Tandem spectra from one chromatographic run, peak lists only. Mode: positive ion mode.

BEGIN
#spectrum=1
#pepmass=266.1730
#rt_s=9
m/z        abundance
---------------------
59.0527    1
102.1279   2
104.9909   1
121.0296   1
128.9557   3
149.0219   16
150.0263   20
165.0033   1
182.9651   1
206.0895   3
249.1656   1
266.1710   100
END

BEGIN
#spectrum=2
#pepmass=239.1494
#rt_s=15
m/z        abundance
---------------------
59.0494    15
77.0377    8
80.9460    6
89.0599    4
89.1157    4
105.0319   57
133.0835   4
163.0716   100
169.0959   4
180.9740   7
END

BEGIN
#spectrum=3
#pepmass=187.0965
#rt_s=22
m/z        abundance
---------------------
55.0556    35
59.0508    6
83.0487    25
95.0848    2
101.0587   27
104.9907   6
111.0428   36
123.0774   2
129.0528   14
141.0891   3
169.0826   4
187.0926   100
END

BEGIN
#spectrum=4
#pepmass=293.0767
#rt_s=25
m/z        abundance
---------------------
112.8958   74
136.9399   11
293.0769   100
END

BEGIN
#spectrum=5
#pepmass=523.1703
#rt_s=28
m/z        abundance
---------------------
160.9001   1
176.8742   1
283.0512   1
288.1384   1
300.1400   1
424.9419   1
425.1348   18
441.1225   2
481.2115   1
505.2057   1
521.6036   1
523.1693   100
END

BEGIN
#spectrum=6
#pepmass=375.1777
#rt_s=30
m/z        abundance
---------------------
112.8987   2
130.0705   1
135.0007   1
136.9417   1
178.9612   1
241.0940   1
242.1085   1
276.9001   1
277.0893   7
283.1090   4
284.1139   3
292.8730   1
293.0750   13
293.1101   1
293.1776   2
314.9200   1
315.1442   1
339.2480   3
343.1688   1
357.2363   3
357.2735   4
375.1764   100
END

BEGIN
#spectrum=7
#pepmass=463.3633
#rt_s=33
m/z        abundance
---------------------
88.1143    77
376.2587   13
463.3627   100
END

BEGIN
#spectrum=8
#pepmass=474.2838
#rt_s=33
m/z        abundance
---------------------
59.0631    22
60.0626    5
60.0847    5
88.0775    64
88.1135    100
105.0702   7
267.1220   4
387.1818   14
398.2382   3
403.3183   3
412.8599   3
414.2067   50
415.2101   11
432.2149   13
439.3287   4
457.3295   3
472.7593   4
END

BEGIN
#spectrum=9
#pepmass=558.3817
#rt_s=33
m/z        abundance
---------------------
59.0525    2
89.0629    5
131.0695   1
133.0862   5
143.1061   3
147.1016   1
177.1122   1
191.1272   2
219.1199   2
259.1578   4
523.3512   5
523.4691   1
541.3571   12
541.3945   8
558.3839   100
END

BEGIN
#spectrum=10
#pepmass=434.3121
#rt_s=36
m/z        abundance
---------------------
59.0627    19
119.0852   3
120.0888   3
121.0920   1
135.0793   1
136.0832   1
283.1420   1
374.2392   1
376.2570   3
389.1827   1
416.2153   1
416.3170   1
417.2166   10
434.3112   100
END

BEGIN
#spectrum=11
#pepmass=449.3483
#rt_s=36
m/z        abundance
---------------------
74.0977    22
376.2583   10
449.3465   100
END

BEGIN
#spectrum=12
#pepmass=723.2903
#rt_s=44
m/z        abundance
---------------------
337.1035   100
409.1740   24
723.2893   26
END

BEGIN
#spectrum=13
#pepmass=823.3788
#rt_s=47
m/z        abundance
---------------------
409.1735   19
437.1925   100
823.3770   45
END

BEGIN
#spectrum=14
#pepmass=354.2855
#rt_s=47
m/z        abundance
---------------------
57.0716    5
59.0530    14
87.0456    6
88.1146    5
100.1117   3
101.0956   5
103.0767   54
119.0689   2
163.1328   11
175.1326   45
221.1157   16
221.1368   3
259.1630   4
277.1789   16
319.1721   8
319.2200   3
337.2273   10
337.2521   3
337.2702   3
337.3428   11
354.2812   100
END

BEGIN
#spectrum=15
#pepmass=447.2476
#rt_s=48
m/z        abundance
---------------------
129.0541   3
215.1277   7
216.1305   8
331.1288   13
387.1908   16
430.2500   100
END

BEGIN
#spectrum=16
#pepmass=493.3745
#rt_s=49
m/z        abundance
---------------------
102.1281   23
175.0139   2
308.1901   2
331.1296   7
364.1764   2
374.2425   21
377.0907   4
387.1915   5
392.2539   5
395.0999   7
409.1798   2
411.1829   4
415.3157   2
420.2398   4
433.1521   5
439.3506   3
451.1618   30
457.3648   3
475.3109   2
475.3793   5
476.3135   4
493.3734   100
END

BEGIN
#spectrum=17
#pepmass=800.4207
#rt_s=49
m/z        abundance
---------------------
392.2519   9
396.2326   3
409.2753   4
414.2336   100
800.4246   28
END

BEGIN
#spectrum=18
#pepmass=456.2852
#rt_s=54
m/z        abundance
---------------------
88.0768    6
88.1129    67
127.0746   3
151.1101   4
156.1365   3
163.1122   3
245.2251   3
251.1974   5
279.2326   4
287.2336   3
303.2298   4
321.2420   4
356.9787   5
367.2956   3
375.3237   18
385.3083   26
393.3329   7
403.3188   49
421.3300   54
438.3561   3
439.3401   51
456.2831   100
END

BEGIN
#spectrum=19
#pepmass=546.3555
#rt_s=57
m/z        abundance
---------------------
74.0982    15
88.1169    3
184.0761   2
230.2447   2
331.1282   2
361.2687   2
387.1913   9
468.8917   1
472.2409   1
473.2613   2
486.1647   1
486.1874   3
487.3012   1
489.1270   7
490.1271   13
493.3840   3
505.3163   6
510.3285   1
511.3364   3
511.4004   3
529.3787   5
546.3557   100
END

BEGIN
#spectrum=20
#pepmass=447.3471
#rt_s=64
m/z        abundance
---------------------
105.0669   5
119.0874   8
129.0567   14
131.0832   4
161.1322   4
251.1767   6
269.1883   12
279.1280   6
287.1986   9
299.2282   3
315.2262   9
331.1291   16
331.2633   6
365.1368   30
387.3287   29
393.3084   3
401.3338   19
411.3222   36
412.2416   4
429.2365   4
429.3336   61
430.2509   100
END

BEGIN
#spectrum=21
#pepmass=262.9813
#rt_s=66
m/z        abundance
---------------------
101.0062   14
101.9475   3
101.9803   7
104.9925   76
107.0821   3
111.0809   4
121.1018   6
133.0264   12
143.0165   4
143.0544   24
161.0265   4
161.0685   20
161.0960   6
180.9746   24
199.1270   9
203.0744   11
203.1073   23
206.0692   10
217.1597   7
221.0841   10
245.2197   4
262.9806   100
END

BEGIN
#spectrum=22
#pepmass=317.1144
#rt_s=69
m/z        abundance
---------------------
55.0581    1
95.0894    2
98.9767    3
98.9824    1
111.0423   1
141.0940   2
156.1437   2
176.1517   1
187.1253   3
196.9810   2
236.2462   3
256.9634   25
274.9758   8
281.2164   2
281.2638   5
282.2499   23
299.1393   2
299.2260   3
300.1385   2
300.2585   5
300.2823   3
317.1141   100
END

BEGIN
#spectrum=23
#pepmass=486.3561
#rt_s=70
m/z        abundance
---------------------
88.1131    67
100.1129   17
225.1601   3
235.1022   3
245.2248   2
263.1965   5
397.3443   16
399.2498   6
399.2677   4
405.3681   14
409.3288   3
415.3552   32
419.3149   6
422.3686   3
423.3623   3
423.3756   6
433.3658   35
451.3842   24
468.3602   6
469.3473   3
469.3867   19
486.3529   100
END

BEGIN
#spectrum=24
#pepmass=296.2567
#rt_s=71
m/z        abundance
---------------------
121.0290   6
149.0228   100
166.0098   5
184.0155   6
184.0776   6
205.0853   23
240.0813   4
267.1421   6
279.1619   25
279.2272   5
296.2543   72
END

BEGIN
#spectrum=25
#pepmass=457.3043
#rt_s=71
m/z        abundance
---------------------
59.0622    36
161.1321   11
213.1795   7
252.2030   6
259.2034   6
299.1596   6
337.2042   22
343.2627   5
362.9425   7
396.9214   2
397.1436   7
399.2529   2
439.3592   42
457.3000   100
END

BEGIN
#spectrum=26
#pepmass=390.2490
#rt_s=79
m/z        abundance
---------------------
70.0647    1
88.0772    7
88.1141    2
111.0429   1
139.1098   2
143.0687   2
149.0217   1
171.1008   2
183.1368   1
212.1423   1
214.1244   8
230.1557   5
271.1942   1
336.3247   3
346.0218   3
349.0633   1
355.0718   3
355.2806   6
359.2459   3
373.2528   13
373.3258   3
390.2468   100
END

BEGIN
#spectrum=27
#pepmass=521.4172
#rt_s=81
m/z        abundance
---------------------
86.0971    4
104.1073   20
105.1107   6
124.9991   6
184.0730   100
185.0759   26
338.2771   3
503.3318   38
519.6725   3
END

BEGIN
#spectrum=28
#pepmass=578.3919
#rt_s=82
m/z        abundance
---------------------
104.1074   5
184.0731   22
502.3311   9
520.3384   100
578.3937   49
END

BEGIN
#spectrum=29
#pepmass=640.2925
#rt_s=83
m/z        abundance
---------------------
203.0085   7
262.0798   6
304.0218   4
421.1439   2
477.1584   2
477.1724   3
483.2386   4
521.1937   1
524.2462   1
537.1906   35
539.4207   2
542.3107   1
542.3231   8
558.2872   7
566.3163   1
567.1899   1
580.3638   1
582.2859   6
605.4600   2
623.2525   10
640.2896   100
END

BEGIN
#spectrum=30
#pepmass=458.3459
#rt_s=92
m/z        abundance
---------------------
89.0634    3
121.0658   7
123.1181   2
133.0835   6
165.0900   8
171.1402   3
209.1161   9
217.1905   3
245.2232   3
247.2071   11
263.2388   5
281.2443   2
291.2358   8
315.1810   40
335.2603   6
377.3399   8
405.3091   3
405.3399   5
423.3382   3
441.3203   64
441.3520   8
458.3464   100
END

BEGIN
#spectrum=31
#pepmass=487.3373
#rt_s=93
m/z        abundance
---------------------
123.1163   2
237.1446   5
245.1507   18
247.1666   7
263.1609   12
264.2399   3
265.1795   8
291.2298   2
292.2318   2
321.2412   7
350.3417   2
380.3321   2
398.3494   3
406.3813   3
416.3615   10
427.3224   2
434.3718   17
443.3495   2
452.3847   2
469.4001   2
470.3897   15
487.3376   100
END

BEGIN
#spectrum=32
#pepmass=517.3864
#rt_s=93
m/z        abundance
---------------------
86.0959    1
104.1084   1
146.9815   2
223.1660   1
263.2372   1
313.2728   5
403.3510   2
415.2226   1
457.3079   1
457.3667   1
459.2485   22
463.3705   2
464.3766   3
482.3984   2
499.3792   6
500.3298   3
500.4071   3
515.7174   1
517.3840   100
END

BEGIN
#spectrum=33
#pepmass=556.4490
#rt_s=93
m/z        abundance
---------------------
133.0858   5
184.0733   4
223.1680   4
263.2360   4
343.2647   4
371.2270   17
375.3607   4
379.2816   5
391.3568   12
415.2831   5
457.4053   5
467.3920   8
485.3994   9
497.3420   3
498.3445   6
503.4093   32
521.4194   100
526.3012   9
526.8061   6
539.4291   42
END

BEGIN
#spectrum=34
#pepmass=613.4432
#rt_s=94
m/z        abundance
---------------------
184.0743   4
263.2303   1
297.2434   1
299.2547   1
301.1453   2
335.1231   11
358.0670   2
478.3260   4
496.3425   9
553.2617   3
553.3845   3
578.4891   6
595.4299   2
595.4971   1
613.4424   100
END

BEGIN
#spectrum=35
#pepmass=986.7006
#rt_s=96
m/z        abundance
---------------------
184.0734   10
459.2492   7
518.3208   100
986.6985   26
END

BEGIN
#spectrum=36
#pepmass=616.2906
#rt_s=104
m/z        abundance
---------------------
203.0075   7
244.9493   2
262.0812   9
304.0235   3
360.0497   1
433.2926   5
441.1688   1
453.1747   2
453.3593   2
459.2488   3
475.2198   2
500.2452   3
513.1890   45
518.3191   9
531.2039   3
534.2930   10
556.2684   4
556.3395   1
557.2844   6
581.4014   2
598.4608   2
616.2886   100
END

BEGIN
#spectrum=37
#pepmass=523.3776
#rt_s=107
m/z        abundance
---------------------
86.0969    3
104.1071   19
105.1103   5
124.9993   5
184.0726   100
185.0757   27
340.2923   4
505.3478   38
521.6779   3
END

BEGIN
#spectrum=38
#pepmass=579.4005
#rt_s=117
m/z        abundance
---------------------
59.0634    1
281.1339   1
299.1525   1
300.1828   1
301.1404   18
337.2059   2
355.2162   8
373.2238   3
401.3406   1
435.1716   1
458.2065   1
519.1812   1
519.3179   1
561.3828   2
561.4178   1
561.4697   2
561.4799   3
575.4048   1
577.5634   2
579.4005   100
END

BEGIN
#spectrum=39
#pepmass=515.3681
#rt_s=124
m/z        abundance
---------------------
104.1078   4
189.1492   1
235.1296   3
237.1448   3
247.1658   1
265.1772   4
273.1821   3
291.1952   3
293.2034   1
295.2255   1
301.2112   2
327.2901   3
434.4053   2
444.3863   3
452.4188   2
456.2893   14
456.3134   1
461.2282   1
462.3980   1
497.3123   2
498.4204   7
515.3669   100
END

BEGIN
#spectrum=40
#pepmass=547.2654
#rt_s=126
m/z        abundance
---------------------
59.0622    26
184.0706   6
263.1291   4
267.2128   12
323.2775   27
342.3071   9
363.2526   4
387.3129   6
397.3017   9
415.3198   11
433.3389   7
443.3143   12
487.2136   8
487.2781   5
487.3083   22
488.2745   15
493.4027   3
493.4122   8
505.3101   4
511.4165   7
529.4201   35
547.2651   100
END

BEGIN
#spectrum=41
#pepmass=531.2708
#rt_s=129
m/z        abundance
---------------------
119.0851   57
133.0644   11
235.1468   3
243.1021   2
263.1269   3
307.1163   5
397.2009   6
411.1798   6
471.2844   3
472.2870   14
531.2731   100
END

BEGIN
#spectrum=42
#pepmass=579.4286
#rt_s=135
m/z        abundance
---------------------
301.1406   46
301.2112   63
403.3555   3
419.3578   3
421.3708   3
525.4638   2
543.4713   5
561.3785   2
561.4835   28
579.4326   100
END

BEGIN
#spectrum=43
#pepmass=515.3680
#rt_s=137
m/z        abundance
---------------------
237.1477   1
247.1657   18
265.1769   24
273.1824   18
291.1929   8
293.2158   1
395.2413   1
411.1711   3
455.2149   3
456.3103   1
473.1959   2
498.4021   1
515.3681   100
END

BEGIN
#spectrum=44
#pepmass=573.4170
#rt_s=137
m/z        abundance
---------------------
217.0544   1
256.9703   1
261.0442   1
295.1899   1
297.0611   1
301.1409   1
317.2516   1
435.3465   1
453.1815   18
457.3706   1
459.3536   1
471.1886   11
513.2039   1
513.2403   2
513.3264   5
515.3049   1
537.4296   2
555.4377   5
571.5530   1
573.4198   100
END

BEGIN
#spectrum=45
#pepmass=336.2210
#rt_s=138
m/z        abundance
---------------------
55.0566    4
91.0630    9
127.0525   3
133.0978   5
149.0272   12
151.0931   7
261.1263   5
295.1939   100
295.2142   5
313.2035   46
319.2874   35
END

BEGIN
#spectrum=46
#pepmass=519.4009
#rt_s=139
m/z        abundance
---------------------
104.1104   1
146.9831   1
159.0658   1
238.1493   1
239.1599   11
301.2083   1
303.2291   3
313.2796   3
314.2884   1
321.2498   1
323.2421   1
382.3047   2
389.3403   1
459.2008   8
460.2508   7
465.3774   1
475.3753   2
483.3870   1
501.3885   5
502.3904   1
517.7402   1
519.4003   100
END

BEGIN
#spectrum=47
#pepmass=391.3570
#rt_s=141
m/z        abundance
---------------------
57.0723    3
81.0714    4
113.1319   4
149.0219   97
167.0326   13
195.1347   3
279.2304   4
391.3540   100
END

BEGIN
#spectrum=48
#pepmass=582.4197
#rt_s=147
m/z        abundance
---------------------
184.0725   13
506.3585   7
524.3699   100
582.4227   11
END

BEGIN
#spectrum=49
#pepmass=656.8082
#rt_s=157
m/z        abundance
---------------------
393.0868   4
525.1781   9
526.1812   3
527.1871   8
528.1888   6
581.2416   35
582.2466   11
583.2469   26
584.2520   36
637.3053   92
638.3079   21
639.3110   33
640.3148   100
654.3331   11
656.8079   16
END

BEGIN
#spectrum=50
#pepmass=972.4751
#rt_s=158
m/z        abundance
---------------------
581.2411   14
637.3039   100
638.3083   37
654.3311   27
655.3329   6
972.4804   18
END

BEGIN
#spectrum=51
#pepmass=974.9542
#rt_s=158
m/z        abundance
---------------------
581.2405   14
637.3047   100
638.3081   18
654.3301   16
655.3323   4
659.2860   68
660.2892   13
966.4485   3
974.9594   56
END

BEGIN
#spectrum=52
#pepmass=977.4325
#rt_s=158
m/z        abundance
---------------------
659.2853   100
659.7850   3
660.2892   21
977.4357   83
END

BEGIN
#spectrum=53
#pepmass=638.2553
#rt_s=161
m/z        abundance
---------------------
337.0241   12
338.0277   7
393.0868   12
394.0906   10
469.1180   5
470.1216   9
525.1808   18
526.1840   36
581.2432   31
582.2458   100
636.2529   3
END

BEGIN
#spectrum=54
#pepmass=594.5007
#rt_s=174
m/z        abundance
---------------------
184.0727   8
277.2144   5
279.2322   14
391.3545   8
405.3698   5
449.3607   4
463.3755   4
513.4634   3
523.4488   8
541.4575   19
559.4691   100
576.4691   10
577.4818   75
END

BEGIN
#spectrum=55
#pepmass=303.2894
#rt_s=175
m/z        abundance
---------------------
62.9823    11
88.1137    5
89.0605    9
107.0711   36
119.0829   6
121.0267   12
147.0833   13
149.0214   100
182.9933   6
200.9855   34
220.9701   47
262.9732   4
303.2874   79
END

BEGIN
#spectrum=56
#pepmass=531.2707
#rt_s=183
m/z        abundance
---------------------
59.0617    5
119.0855   59
133.0646   8
181.0985   3
231.2128   3
307.1185   4
397.1909   4
397.2040   9
411.1752   12
471.1746   10
495.4134   13
531.2714   100
END

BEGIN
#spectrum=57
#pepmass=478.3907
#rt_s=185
m/z        abundance
---------------------
88.0769    2
88.1136    43
281.0507   4
297.1288   6
460.1859   10
460.3797   5
461.3689   7
478.3921   100
END

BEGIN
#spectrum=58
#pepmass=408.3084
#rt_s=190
m/z        abundance
---------------------
81.0182    13
94.0276    5
133.0852   5
164.1022   6
178.1186   8
192.1348   7
195.1219   19
206.1518   13
221.1735   66
222.1815   7
248.1600   5
249.2038   7
250.1763   75
266.1718   36
278.2025   7
294.2021   5
307.2499   10
350.3053   6
362.3037   14
367.2802   9
391.3420   17
408.3078   100
END

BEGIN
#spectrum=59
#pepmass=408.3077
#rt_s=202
m/z        abundance
---------------------
81.0194    15
94.0264    6
136.0727   4
149.0225   3
150.0883   6
164.1039   7
178.1194   9
192.1349   6
195.1218   4
206.1507   11
220.1665   9
221.1745   81
222.1821   4
236.1620   5
248.1613   6
249.1691   5
250.1771   100
266.1720   28
294.1671   5
362.3025   31
408.3082   42
END

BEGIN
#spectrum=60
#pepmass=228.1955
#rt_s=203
m/z        abundance
---------------------
55.0554    22
55.0640    6
67.0562    36
69.0711    12
81.0713    26
83.0869    13
93.0686    8
95.0853    36
97.1014    7
109.1012   28
119.0834   6
123.1156   9
127.9512   7
133.1020   7
135.1179   6
137.0952   13
147.1166   15
151.1472   9
175.1465   58
193.1575   37
211.1681   21
228.1932   100
END

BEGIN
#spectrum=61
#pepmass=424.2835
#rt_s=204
m/z        abundance
---------------------
96.9958    6
138.0347   5
222.1264   4
223.1309   4
237.1496   32
239.1506   14
266.1521   13
323.2245   42
341.2361   17
406.3653   12
407.3000   3
407.3330   23
424.2815   100
END

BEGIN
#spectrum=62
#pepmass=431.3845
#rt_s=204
m/z        abundance
---------------------
55.0572    4
88.1110    3
95.0842    5
102.1281   2
109.0995   6
135.1156   22
175.1456   9
181.1553   2
227.1703   3
311.2895   38
312.2948   60
431.3888   100
END

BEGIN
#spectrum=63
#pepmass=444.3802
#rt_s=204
m/z        abundance
---------------------
59.0617    57
199.1700   10
310.2123   4
324.2269   6
342.2367   17
385.3325   4
395.3143   8
427.3417   2
444.3778   100
END

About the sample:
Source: Homo sapiens
Study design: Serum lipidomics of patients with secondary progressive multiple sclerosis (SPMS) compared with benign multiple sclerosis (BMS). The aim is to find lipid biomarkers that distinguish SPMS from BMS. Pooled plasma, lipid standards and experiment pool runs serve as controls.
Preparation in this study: Serum lipid extraction.
Material: serum
Clinical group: benign multiple sclerosis
Method: LC-QTOF positive mode
Dataset: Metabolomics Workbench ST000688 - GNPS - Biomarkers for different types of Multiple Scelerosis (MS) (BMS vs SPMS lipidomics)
